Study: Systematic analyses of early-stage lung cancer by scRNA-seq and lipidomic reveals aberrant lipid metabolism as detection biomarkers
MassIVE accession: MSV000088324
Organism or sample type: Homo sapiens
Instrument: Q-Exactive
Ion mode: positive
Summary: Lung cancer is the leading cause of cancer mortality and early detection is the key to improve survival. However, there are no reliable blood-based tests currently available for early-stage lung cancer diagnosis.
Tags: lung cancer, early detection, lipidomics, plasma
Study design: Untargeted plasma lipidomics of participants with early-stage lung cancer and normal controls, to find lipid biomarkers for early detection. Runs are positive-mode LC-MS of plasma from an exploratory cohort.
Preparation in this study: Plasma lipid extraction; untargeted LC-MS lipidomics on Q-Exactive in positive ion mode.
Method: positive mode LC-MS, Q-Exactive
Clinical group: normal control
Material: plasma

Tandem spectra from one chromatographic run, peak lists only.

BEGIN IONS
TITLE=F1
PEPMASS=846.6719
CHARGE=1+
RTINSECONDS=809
59.0612 21
60.0816 28
86.0971 145
91.9287 23
125.0001 71
184.0737 999
185.0774 45
788.6198 141
789.6207 52
END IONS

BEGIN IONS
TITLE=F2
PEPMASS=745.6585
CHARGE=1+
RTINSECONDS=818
59.0613 999
67.0758 17
70.9723 23
73.0293 37
84.8747 19
86.0969 41
114.9924 25
125.0003 33
129.1024 206
133.0854 25
172.9835 20
184.0738 600
391.3304 47
441.1564 23
605.5536 38
685.4364 48
686.4372 29
687.6036 137
END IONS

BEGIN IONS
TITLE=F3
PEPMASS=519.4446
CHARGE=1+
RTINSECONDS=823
59.0612 999
74.0972 137
88.1126 241
91.9305 197
519.4386 439
END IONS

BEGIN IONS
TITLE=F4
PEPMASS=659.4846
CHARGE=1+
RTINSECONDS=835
56.9217 35
64.0543 35
90.0031 39
90.9773 203
91.9330 66
109.0359 49
145.1634 44
169.8319 43
221.9087 46
331.8038 51
381.1734 44
388.2127 45
591.4961 999
592.4956 262
612.6563 52
END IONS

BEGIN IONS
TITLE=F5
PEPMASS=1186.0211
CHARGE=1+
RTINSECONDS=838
91.9295 30
91.9350 20
279.2399 23
361.2580 21
591.4968 427
592.4957 112
617.5120 999
618.5157 217
END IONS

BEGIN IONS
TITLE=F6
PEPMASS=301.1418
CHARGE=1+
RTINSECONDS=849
59.0612 9
91.9306 13
106.0655 64
133.8883 13
301.1418 999
END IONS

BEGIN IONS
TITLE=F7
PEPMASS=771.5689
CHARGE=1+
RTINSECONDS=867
59.0613 44
81.0705 33
90.9775 47
91.9298 52
95.0862 46
104.9932 47
159.1172 42
184.0735 124
225.0436 61
239.0958 62
295.1025 48
337.2353 999
338.2383 123
341.3060 36
399.3663 274
400.3669 45
451.8222 34
619.5312 91
620.5306 33
621.5294 43
735.5909 724
736.5919 274
END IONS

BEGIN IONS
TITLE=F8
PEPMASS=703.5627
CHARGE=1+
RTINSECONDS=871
55.0251 35
58.0015 32
59.0612 166
90.9770 62
91.9325 279
107.0599 40
107.9675 40
184.0739 336
296.0166 46
335.2206 771
336.2230 60
519.4617 50
620.5319 52
703.5613 999
END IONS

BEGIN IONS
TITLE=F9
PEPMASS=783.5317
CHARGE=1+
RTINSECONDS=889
59.0611 23
69.0708 20
71.9482 21
71.9518 38
81.0707 32
86.0971 55
90.9774 190
91.9281 74
91.9344 27
95.0863 23
124.9999 67
158.9652 57
184.0737 305
279.2326 19
323.2270 26
341.2379 164
359.2453 73
367.3359 26
399.3611 25
647.5587 999
648.5635 297
723.5408 71
END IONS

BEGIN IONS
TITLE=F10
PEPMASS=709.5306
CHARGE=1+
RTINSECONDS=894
59.0612 55
59.0756 13
82.9456 115
84.9120 999
91.9273 30
91.9336 71
106.0406 17
323.2253 30
341.2377 157
359.2473 60
624.2358 17
648.5674 19
663.5168 67
709.5325 24
END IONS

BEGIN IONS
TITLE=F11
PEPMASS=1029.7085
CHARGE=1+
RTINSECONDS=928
88.9089 33
91.9278 166
91.9341 171
242.2489 44
1029.7073 999
END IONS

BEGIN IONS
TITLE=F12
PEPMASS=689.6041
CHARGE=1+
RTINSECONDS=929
55.0428 47
59.0612 85
91.9306 454
275.8102 54
689.6088 999
END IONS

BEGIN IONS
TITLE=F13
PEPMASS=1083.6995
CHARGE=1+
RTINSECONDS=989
90.9774 999
91.0293 22
91.9313 234
158.9644 433
200.7951 24
226.9519 653
879.7363 100
880.7371 40
1059.2074 30
END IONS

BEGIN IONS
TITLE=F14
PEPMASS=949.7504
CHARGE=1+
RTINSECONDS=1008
88.1128 999
89.1161 202
91.9299 26
102.1282 22
881.7585 146
882.7586 56
949.7579 31
END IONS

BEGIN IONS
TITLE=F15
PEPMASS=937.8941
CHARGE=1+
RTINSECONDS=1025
67.0549 12
81.0706 12
88.1127 16
91.9301 61
102.1283 999
103.1316 73
END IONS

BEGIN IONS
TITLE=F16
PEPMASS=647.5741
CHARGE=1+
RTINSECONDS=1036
53.9220 50
64.9554 53
69.0444 51
69.0492 60
91.9316 115
109.8689 60
201.0319 82
279.2303 83
289.2203 61
647.5673 999
END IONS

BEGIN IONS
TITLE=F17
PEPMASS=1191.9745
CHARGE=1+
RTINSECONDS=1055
95.0859 20
151.9715 15
301.1425 214
413.9091 18
607.5623 68
608.5687 22
629.5480 38
630.5580 22
913.8201 999
914.8206 390
END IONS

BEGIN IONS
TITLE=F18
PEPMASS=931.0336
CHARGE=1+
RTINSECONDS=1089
99.9778 57
128.8725 59
189.1024 61
272.2943 53
352.3924 133
421.1676 63
618.6905 267
625.0573 63
709.1449 64
908.6197 67
928.9285 70
931.0321 999
END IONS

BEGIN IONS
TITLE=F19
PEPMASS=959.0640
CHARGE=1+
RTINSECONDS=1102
74.0582 49
91.9293 50
102.1286 66
166.8272 50
210.2211 52
245.7205 66
278.2313 54
352.3946 255
646.7216 371
918.8212 73
959.0632 999
END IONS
